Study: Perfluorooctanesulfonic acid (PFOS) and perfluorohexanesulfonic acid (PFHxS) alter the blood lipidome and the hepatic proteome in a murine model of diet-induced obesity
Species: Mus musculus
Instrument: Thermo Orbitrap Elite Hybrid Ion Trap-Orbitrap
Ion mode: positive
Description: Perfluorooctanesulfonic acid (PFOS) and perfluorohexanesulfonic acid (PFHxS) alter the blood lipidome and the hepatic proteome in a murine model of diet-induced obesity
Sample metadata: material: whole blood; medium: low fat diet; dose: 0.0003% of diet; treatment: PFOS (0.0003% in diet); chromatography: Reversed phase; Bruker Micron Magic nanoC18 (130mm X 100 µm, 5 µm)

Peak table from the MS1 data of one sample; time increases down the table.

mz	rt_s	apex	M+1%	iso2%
357.167	1359	1.7e3	-	-
357.698	1359	1.5e3	-	-
588.331	1359	1.3e3	-	-
455.249	1359	1.0e3	-	-
631.353	1360	4.6e3	-	-
453.343	1360	2.2e3	-	-
477.231	1360	1.9e3	-	-
475.325	1360	1.8e3	-	-
391.194	1360	1.7e3	-	-
355.220	1360	8.5e2	-	-
648.380	1362	6.3e3	41	-
653.335	1362	5.6e3	-	-
657.367	1364	1.5e4	35	8
635.385	1364	1.2e4	39	10
525.288	1364	2.6e3	19	-
503.306	1364	1.4e3	-	-
680.704	1364	1.0e3	-	-
459.280	1364	1.0e3	-	-
681.372	1364	7.7e2	-	-
481.262	1368	1.6e3	-	-
435.251	1370	3.4e3	48	-
446.242	1370	2.0e3	41	-
454.755	1370	2.0e3	-	-
454.225	1370	9.1e2	-	-
520.333	1370	7.6e2	-	-
457.233	1371	3.3e3	47	-
443.765	1371	2.1e3	-	-
407.204	1371	1.2e3	-	-
886.522	1371	8.1e2	-	-
575.392	1373	2.3e3	-	-
497.251	1373	1.9e3	-	-
463.267	1373	1.2e3	-	-
555.423	1373	8.3e2	-	-
444.266	1378	9.2e2	-	-
562.343	1379	9.3e2	73	-
523.805	1379	8.1e2	-	-
681.038	1381	1.0e3	-	-
401.193	1381	7.4e2	-	-
741.388	1386	1.4e4	41	9
719.406	1386	1.1e4	35	9
